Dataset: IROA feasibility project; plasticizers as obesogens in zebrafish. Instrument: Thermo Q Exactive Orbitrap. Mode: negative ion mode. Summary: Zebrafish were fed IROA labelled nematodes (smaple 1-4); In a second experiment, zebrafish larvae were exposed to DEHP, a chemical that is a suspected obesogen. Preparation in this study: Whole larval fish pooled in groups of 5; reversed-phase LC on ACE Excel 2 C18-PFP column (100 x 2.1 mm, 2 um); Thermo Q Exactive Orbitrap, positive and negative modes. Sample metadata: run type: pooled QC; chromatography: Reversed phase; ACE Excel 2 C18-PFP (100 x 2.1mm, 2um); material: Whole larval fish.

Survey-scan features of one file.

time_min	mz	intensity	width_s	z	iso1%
0.06	118.016	3.3e6	1	-	-
0.06	108.031	3.7e5	1	-	-
0.06	120.032	2.3e5	1	-	-
0.06	108.020	1.5e5	1	-	-
0.06	93.020	2.6e5	1	-	-
0.06	163.908	2.0e5	1	-	-
0.06	145.942	1.8e5	2	-	-
0.06	165.041	1.5e5	1	-	-
0.06	160.842	6.5e5	2	-	-
0.06	162.839	5.7e5	2	1	3
0.06	132.868	3.8e5	1	-	-
0.06	134.865	3.6e5	1	-	-
0.06	123.902	1.7e5	1	-	-
0.07	112.985	3.7e6	2	1	2
0.07	180.900	1.4e6	1	1	3
0.07	136.910	8.4e5	2	-	-
0.07	170.870	8.0e5	1	1	2
0.07	258.915	6.8e5	1	1	7
0.07	126.881	5.4e5	1	-	-
0.07	128.878	3.2e5	1	-	-
0.07	326.902	2.3e5	1	-	-
0.07	121.029	1.5e5	2	-	-
0.07	190.928	9.7e6	1	1	4
0.07	146.939	9.4e6	2	1	1
0.07	336.859	1.9e6	1	1	10
0.07	102.948	1.4e6	1	1	2
0.07	308.863	1.3e6	1	1	8
0.07	187.929	7.0e5	1	-	-
0.07	326.829	6.3e5	1	-	-
0.07	188.933	6.0e5	1	-	-
0.07	144.943	5.7e5	2	-	-
0.07	320.887	5.4e5	1	-	-
0.07	143.939	5.3e5	1	-	-
0.07	180.973	4.8e5	1	-	-
0.07	240.910	4.5e5	1	1	6
0.07	96.969	3.6e5	32	-	-
0.07	408.787	2.9e5	1	-	-
0.07	138.907	2.9e5	1	-	-
0.07	334.862	2.3e5	1	-	-
0.07	262.858	2.2e5	1	-	-
